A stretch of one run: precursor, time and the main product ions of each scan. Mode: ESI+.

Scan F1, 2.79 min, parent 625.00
91.0545 36
100.1121 9
112.1122 18
115.0543 50
116.0539 12
119.0493 16
120.0809 26
121.0867 11
128.0531 9
130.0644 17
136.0633 14
138.0552 16
140.0490 11
142.0651 23
143.0728 11
144.0805 26
147.0444 38
156.0781 10
162.0410 9
169.0764 25
170.0612 34
172.0720 10
188.0713 11
198.0554 16
213.0664 44
217.1010 13
233.0272 34
259.0721 47
259.1097 9
261.1315 100
262.1355 12
275.1104 22
281.0984 9
282.0891 11
325.0930 24
379.0639 25

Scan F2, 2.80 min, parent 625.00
91.0544 34
100.1125 9
112.1124 16
115.0544 38
119.0492 15
120.0806 24
121.0875 8
130.0644 17
136.0644 19
138.0559 13
140.0502 8
142.0654 16
143.0729 11
144.0804 26
147.0445 37
156.0793 11
162.0417 11
169.0763 18
170.0609 24
172.0736 10
188.0712 9
195.0564 8
198.0561 16
213.0666 42
217.1010 13
233.0271 27
259.0721 49
259.1092 8
261.1315 100
262.1356 13
275.1104 29
279.0935 10
281.0994 11
282.0893 13
325.0935 27
379.0642 21

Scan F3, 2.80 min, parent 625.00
77.0387 7
91.0545 26
100.1125 8
112.1121 13
115.0544 30
118.0654 7
119.0492 11
120.0807 22
121.0859 7
130.0647 17
136.0630 21
138.0559 9
142.0649 12
143.0725 9
144.0807 23
147.0448 27
156.0787 11
159.0920 7
162.0419 15
169.0759 12
170.0612 20
172.0723 8
188.0716 8
198.0557 13
213.0663 37
217.1019 12
233.0271 18
259.0719 46
261.1314 100
262.1356 12
275.1107 33
279.0941 8
281.0995 13
282.0897 14
325.0936 28
379.0636 13

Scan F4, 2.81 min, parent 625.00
91.0547 19
100.1122 8
112.1121 12
115.0544 24
119.0479 8
120.0803 20
130.0650 18
136.0633 31
138.0553 7
142.0647 10
143.0728 8
144.0803 21
147.0451 16
156.0795 10
159.0914 8
162.0417 22
169.0763 11
170.0608 16
172.0728 7
185.0729 8
188.0713 9
198.0557 10
213.0665 30
217.1022 11
233.0279 11
259.0720 42
259.1100 7
260.0750 7
261.1312 100
262.1346 12
273.0948 7
275.1106 36
279.0941 8
281.0990 19
282.0891 15
325.0932 29

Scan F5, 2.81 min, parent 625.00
91.0544 14
100.1126 7
112.1124 12
115.0541 23
120.0799 18
123.0838 7
130.0648 17
132.0802 7
136.0630 39
142.0650 10
143.0731 10
144.0802 20
147.0447 10
156.0788 10
159.0920 9
162.0413 31
162.0911 6
169.0772 9
170.0606 15
172.0738 8
185.0722 9
188.0711 7
198.0558 9
213.0662 25
217.1013 11
227.0832 7
259.0721 44
260.0758 7
261.1313 100
262.1354 12
273.0925 7
275.1104 27
279.0933 8
281.0992 26
282.0901 18
325.0934 35

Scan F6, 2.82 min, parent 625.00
91.0543 10
100.1121 7
112.1126 11
115.0545 23
120.0801 18
128.0511 7
130.0646 18
132.0804 7
136.0630 37
142.0651 11
143.0736 8
144.0807 19
156.0784 9
159.0919 10
162.0414 28
169.0753 8
170.0606 13
172.0723 7
185.0715 9
188.0708 7
198.0557 7
213.0664 20
217.1006 9
227.0814 7
259.0725 43
260.0755 6
261.1315 100
262.1358 12
275.1110 16
279.0932 7
281.0998 25
282.0896 19
283.0772 6
325.0934 38
326.0959 6
446.1311 7

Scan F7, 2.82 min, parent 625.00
91.0545 10
112.1123 9
115.0543 21
120.0804 17
121.0870 7
123.0823 7
128.0546 10
130.0643 18
132.0804 7
136.0633 24
142.0653 9
143.0728 7
144.0809 19
156.0787 10
159.0918 10
162.0418 19
169.0766 8
170.0607 13
185.0719 9
198.0563 6
213.0663 18
217.0994 7
227.0824 7
241.0623 6
259.0724 46
260.0751 7
261.1312 100
262.1357 12
275.1097 8
279.0935 7
281.0997 17
282.0890 21
325.0930 41
326.0952 7
362.0993 7
446.1316 9

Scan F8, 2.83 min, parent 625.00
91.0546 7
100.1121 5
112.1124 8
115.0543 17
120.0806 14
123.0821 6
130.0640 13
132.0800 5
136.0635 12
142.0647 8
143.0730 6
144.0803 16
156.0795 7
159.0916 7
162.0423 8
169.0760 6
170.0606 10
185.0724 7
213.0662 13
217.0993 5
241.0601 5
255.0758 5
259.0721 41
260.0755 6
261.1313 100
262.1353 13
264.0776 5
269.0984 5
279.0931 5
281.0990 8
282.0881 19
307.0827 5
325.0929 42
326.0953 8
362.0984 6
446.1306 9

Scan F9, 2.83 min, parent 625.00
91.0545 5
100.1128 4
112.1123 6
115.0543 13
120.0807 11
123.0810 4
130.0643 9
142.0649 6
143.0737 6
144.0809 15
156.0794 6
159.0919 5
169.0763 5
170.0609 7
185.0718 5
213.0659 10
217.0974 4
227.0821 4
241.0609 5
255.0753 4
259.0718 37
260.0753 6
261.1314 100
262.1357 12
264.0773 5
269.0993 4
279.0915 4
282.0881 17
283.0749 6
307.0827 5
318.1103 4
325.0934 39
326.0961 7
362.0993 6
428.1211 5
446.1306 8

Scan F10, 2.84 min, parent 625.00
91.0544 5
100.1125 5
112.1123 6
115.0541 12
120.0807 11
123.0814 4
128.0516 5
130.0643 8
142.0647 5
143.0728 5
144.0803 15
156.0773 4
159.0922 4
169.0759 4
170.0610 7
185.0716 4
213.0660 8
217.0968 4
241.0600 4
255.0756 4
259.0717 34
260.0747 5
261.1313 100
261.2949 4
262.1347 12
264.0777 5
279.0933 4
282.0874 15
283.0755 6
307.0829 4
318.1097 4
325.0933 34
326.0955 6
362.0988 5
428.1216 4
446.1304 8

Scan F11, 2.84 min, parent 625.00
91.0546 5
100.1121 4
112.1124 6
115.0545 14
120.0811 11
123.0815 4
127.0532 4
128.0497 3
130.0648 7
142.0650 5
143.0733 6
144.0805 18
145.0825 3
156.0788 4
169.0759 4
170.0608 6
185.0722 3
213.0664 9
217.0980 4
241.0618 3
255.0766 3
259.0721 28
260.0760 4
261.1315 100
261.2952 4
262.1353 12
264.0771 3
279.0928 4
282.0880 12
283.0765 5
307.0840 3
325.0937 28
326.0964 5
362.0993 4
428.1204 3
446.1313 6

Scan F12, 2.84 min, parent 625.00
77.0392 4
91.0546 6
100.0762 4
100.1129 5
112.1123 8
115.0543 18
117.0598 4
120.0809 15
123.0808 5
127.0534 5
128.0510 5
130.0642 8
142.0659 7
143.0730 10
144.0805 26
145.0824 5
156.0771 5
169.0763 6
170.0606 7
172.0731 4
198.0564 4
213.0664 11
217.0975 5
255.0752 4
259.0722 28
259.1096 4
260.0760 4
261.1313 100
262.1352 12
279.0931 4
282.0875 11
283.0741 5
325.0934 25
326.0967 4
362.0992 4
446.1312 5

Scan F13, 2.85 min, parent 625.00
77.0386 7
91.0546 10
100.0761 10
103.0548 6
109.0747 6
112.1126 12
115.0542 29
117.0596 6
118.0656 5
120.0809 25
123.0812 9
127.0536 8
128.0504 7
130.0641 13
138.0562 6
142.0651 10
143.0731 14
144.0806 42
145.0835 7
156.0793 9
169.0766 10
170.0611 12
172.0724 7
198.0576 6
213.0659 16
217.0987 8
228.1595 7
259.0724 33
259.1078 5
261.1313 100
262.1348 12
279.0934 6
282.0874 11
325.0938 24
407.1894 6
446.1322 6

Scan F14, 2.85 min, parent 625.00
77.0389 12
91.0544 19
100.0757 19
103.0543 10
109.0751 10
112.1122 19
115.0544 51
120.0809 52
123.0815 21
127.0536 14
130.0641 23
138.0565 11
140.0503 10
142.0652 19
143.0729 25
144.0804 70
145.0821 15
146.0817 14
156.0787 16
166.0869 11
169.0770 22
170.0614 23
172.0728 12
198.0553 11
201.0495 13
213.0659 32
217.0980 15
228.1600 18
259.0721 43
259.1089 12
261.1312 100
262.1353 12
279.0951 14
281.1480 13
282.0874 11
325.0937 28

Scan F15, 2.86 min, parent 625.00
77.0389 22
91.0539 32
96.0449 19
100.0760 34
103.0545 19
109.0757 19
112.1124 31
115.0544 83
120.0810 100
121.0852 23
123.0812 44
130.0637 39
142.0647 30
143.0730 31
144.0809 87
145.0810 22
146.0818 21
147.0920 18
156.0785 27
166.0868 23
169.0763 36
170.0608 37
172.0724 20
186.0922 18
198.0553 19
201.0480 20
213.0661 53
217.0975 21
228.1601 28
259.0727 61
259.1093 22
261.1315 74
279.0941 24
281.1484 25
325.0942 31
407.1896 20

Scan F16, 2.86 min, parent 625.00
77.0390 16
84.0452 14
91.0545 23
100.0757 20
103.0546 17
109.0741 14
112.1124 21
115.0542 59
120.0810 100
121.0848 16
123.0818 37
128.0687 14
130.0630 29
138.0558 15
142.0651 22
143.0733 17
144.0806 42
146.0816 16
147.0921 14
156.0785 20
166.0868 20
169.0768 29
170.0618 32
172.0728 16
186.0910 14
198.0564 15
213.0660 43
228.1601 16
257.1494 14
259.0724 43
259.1096 17
261.1312 25
279.0949 14
281.1492 20
325.0937 18
407.1891 15

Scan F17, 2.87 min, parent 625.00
77.0387 12
84.0449 12
91.0545 18
96.0447 9
98.0606 9
100.0764 11
103.0546 16
112.1127 16
115.0541 39
116.0695 12
120.0808 100
121.0837 16
123.0812 29
130.0635 21
138.0558 10
140.0502 10
142.0656 17
144.0804 18
156.0776 15
157.0785 10
166.0862 20
169.0764 20
170.0609 22
172.0735 12
186.0909 14
198.0556 10
213.0660 34
257.1503 13
258.1697 11
259.0727 31
259.1093 12
279.0958 11
281.1491 13
295.1296 11
325.0932 13
407.1902 12

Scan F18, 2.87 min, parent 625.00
77.0388 11
84.0447 13
91.0546 16
96.0448 9
98.0603 11
103.0546 15
112.1127 14
115.0545 38
116.0702 11
120.0810 100
121.0845 16
123.0815 23
130.0660 16
138.0551 11
140.0504 9
142.0651 17
144.0803 12
156.0782 14
166.0865 20
169.0770 18
170.0605 21
172.0730 9
175.0726 10
186.0903 13
198.0569 12
213.0654 29
232.0969 9
257.1504 16
258.1676 12
259.0724 31
259.1086 11
279.0951 10
281.1486 11
295.1273 11
325.0935 13
407.1877 10

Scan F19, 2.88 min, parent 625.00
77.0388 12
84.0450 12
91.0546 16
96.0449 11
98.0609 12
103.0547 15
112.1123 16
115.0545 40
116.0703 13
120.0810 100
121.0844 14
123.0823 21
130.0646 21
138.0557 13
140.0493 8
142.0658 17
144.0812 11
146.0609 9
156.0795 14
166.0864 20
169.0763 20
170.0611 25
172.0733 10
175.0735 14
186.0909 15
198.0561 12
213.0661 32
257.1497 18
258.1693 12
259.0722 31
259.1082 11
279.0935 11
281.1486 12
295.1293 12
325.0941 15
407.1890 11

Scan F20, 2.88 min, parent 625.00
77.0392 16
84.0447 13
91.0543 19
96.0445 14
98.0610 13
103.0543 16
112.1126 23
114.0915 12
115.0545 55
116.0695 16
118.0661 11
120.0811 100
121.0854 16
123.0820 19
130.0646 26
138.0556 18
142.0642 23
152.0712 11
156.0774 21
166.0861 21
169.0770 31
170.0610 30
172.0723 14
175.0733 18
186.0916 14
198.0562 16
201.0485 14
213.0660 41
257.1500 25
258.1686 14
259.0723 40
259.1093 17
279.0948 15
281.1472 18
325.0934 17
407.1897 14

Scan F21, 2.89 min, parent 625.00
77.0387 20
84.0447 16
91.0547 29
96.0449 19
103.0548 18
112.1121 38
114.0919 21
115.0545 87
118.0653 16
120.0810 100
123.0818 20
130.0647 43
138.0555 26
140.0492 19
142.0653 37
144.0813 18
146.0609 20
152.0714 18
156.0790 31
166.0861 21
169.0767 49
170.0611 49
172.0733 20
175.0742 27
195.0569 15
198.0557 22
213.0663 66
257.1501 24
258.1685 17
259.0725 56
259.1091 28
279.0946 20
281.1475 30
325.0941 20
393.2469 21
407.1904 24

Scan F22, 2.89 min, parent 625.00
77.0387 21
91.0544 33
96.0454 23
112.1120 39
114.0923 25
115.0545 100
118.0651 18
120.0808 70
130.0637 50
138.0556 26
140.0489 24
142.0651 43
144.0793 17
146.0608 23
152.0701 17
156.0790 39
157.0782 23
166.0863 17
169.0765 56
170.0613 60
172.0731 25
175.0731 31
188.0709 17
195.0547 18
197.0715 17
198.0559 31
201.0472 19
201.0645 17
213.0663 82
259.0720 70
259.1084 36
279.0942 32
281.1475 34
325.0938 22
393.2472 21
407.1888 24

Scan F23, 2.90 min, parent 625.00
77.0390 18
91.0543 28
96.0449 19
112.1124 41
114.0917 19
115.0544 100
116.0545 23
118.0652 17
120.0806 43
130.0640 48
138.0546 20
140.0492 24
142.0652 40
143.0724 16
144.0811 19
146.0606 20
152.0717 18
156.0783 39
157.0763 18
158.0947 24
169.0764 58
170.0611 60
172.0725 21
175.0730 29
188.0713 18
195.0555 19
198.0568 32
204.9811 18
213.0662 80
259.0718 58
259.1083 39
279.0935 21
281.1474 23
325.0934 19
393.2472 20
407.1896 22

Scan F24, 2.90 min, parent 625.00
91.0544 27
96.0448 21
112.1120 37
115.0543 100
116.0539 21
118.0657 18
120.0806 27
130.0642 47
138.0555 21
140.0498 25
142.0647 41
143.0726 19
144.0797 18
146.0605 21
152.0697 20
155.0624 16
156.0786 36
157.0770 22
158.0944 33
169.0761 57
170.0611 60
172.0720 20
175.0731 39
188.0711 18
195.0556 23
197.0703 17
198.0566 35
204.9810 19
213.0664 86
259.0724 67
259.1078 43
279.0942 22
281.1468 18
325.0942 21
393.2472 22
407.1890 21

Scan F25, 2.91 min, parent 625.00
91.0548 30
96.0448 20
112.1124 36
115.0543 100
116.0546 22
118.0654 18
120.0807 23
123.0867 20
130.0647 45
138.0559 19
140.0490 25
142.0656 43
143.0730 22
152.0698 16
155.0621 16
156.0792 35
157.0778 20
158.0955 39
167.0640 18
169.0763 59
170.0612 56
172.0725 20
175.0732 36
188.0717 16
195.0556 28
197.0713 18
198.0555 34
204.9813 16
213.0666 93
259.0717 67
259.1086 38
279.0931 18
281.0552 16
325.0939 16
393.2473 22
407.1881 22

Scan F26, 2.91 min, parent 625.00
91.0545 27
96.0452 20
112.1122 33
115.0544 100
116.0559 22
118.0653 17
120.0807 19
130.0641 45
138.0556 16
140.0492 26
142.0654 43
143.0722 22
144.0795 16
146.0601 18
152.0701 18
155.0620 17
156.0777 30
157.0806 24
158.0951 48
167.0629 17
169.0763 59
170.0615 58
172.0727 18
175.0729 26
195.0557 29
197.0698 15
198.0553 36
201.0486 16
213.0665 95
259.0723 77
259.1091 30
279.0945 16
281.0538 15
325.0942 15
393.2469 21
407.1885 20

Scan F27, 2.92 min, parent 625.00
91.0542 25
96.0450 23
112.1121 28
115.0543 93
116.0534 20
118.0655 16
120.0810 18
130.0645 40
138.0559 15
140.0494 26
142.0651 40
143.0724 23
144.0796 15
146.0598 14
152.0699 14
156.0784 28
157.0781 20
158.0610 13
158.0956 51
167.0614 15
169.0764 57
170.0614 55
172.0733 17
175.0736 16
188.0714 17
195.0558 32
197.0705 15
198.0562 39
213.0663 100
214.0694 14
259.0723 75
259.1093 23
279.0941 14
281.0540 14
283.1069 14
393.2463 19

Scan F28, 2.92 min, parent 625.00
91.0545 25
96.0448 27
112.1125 32
115.0544 94
116.0550 22
118.0657 16
120.0813 18
123.0859 17
130.0646 39
138.0558 16
140.0495 26
142.0659 41
143.0726 23
144.0796 14
146.0597 14
152.0702 16
155.0618 13
156.0777 24
157.0777 17
158.0959 51
167.0611 15
169.0764 55
170.0617 55
172.0731 15
188.0721 15
195.0557 34
197.0711 15
198.0562 39
213.0664 100
214.0692 14
259.0721 77
259.1086 18
281.0544 15
283.1080 20
393.2476 19
407.1893 14

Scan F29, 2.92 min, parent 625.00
77.0387 11
91.0543 23
96.0447 27
112.1122 30
115.0544 85
116.0536 17
118.0648 15
120.0809 14
128.0515 11
130.0641 33
138.0557 15
140.0496 28
142.0650 36
143.0721 22
146.0605 14
152.0707 14
156.0792 21
157.0805 21
158.0957 47
167.0618 16
169.0765 55
170.0614 51
172.0711 13
188.0713 14
195.0556 35
197.0708 16
198.0562 41
213.0665 100
214.0706 15
259.0723 75
259.1089 15
279.0936 12
281.0537 14
283.1081 29
393.2479 16
407.1889 12

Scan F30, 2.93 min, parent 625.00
91.0546 24
96.0447 24
112.1124 26
115.0544 88
116.0546 19
118.0653 14
120.0812 14
123.0870 14
130.0639 32
138.0551 13
140.0497 25
142.0650 35
143.0726 21
144.0799 11
146.0604 14
152.0705 15
156.0787 17
157.0770 14
158.0960 46
167.0626 15
168.0690 11
169.0764 52
170.0611 49
172.0726 13
188.0715 14
195.0557 36
197.0708 15
198.0563 39
213.0662 100
214.0693 13
259.0721 71
259.1098 12
281.0540 15
283.1079 28
393.2470 15
407.1901 11

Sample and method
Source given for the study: cover crops
Method: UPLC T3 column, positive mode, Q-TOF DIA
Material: root exudate
Setting: hydroponic
Dataset: CoverCrop RootExudates LCMS/MS DIA
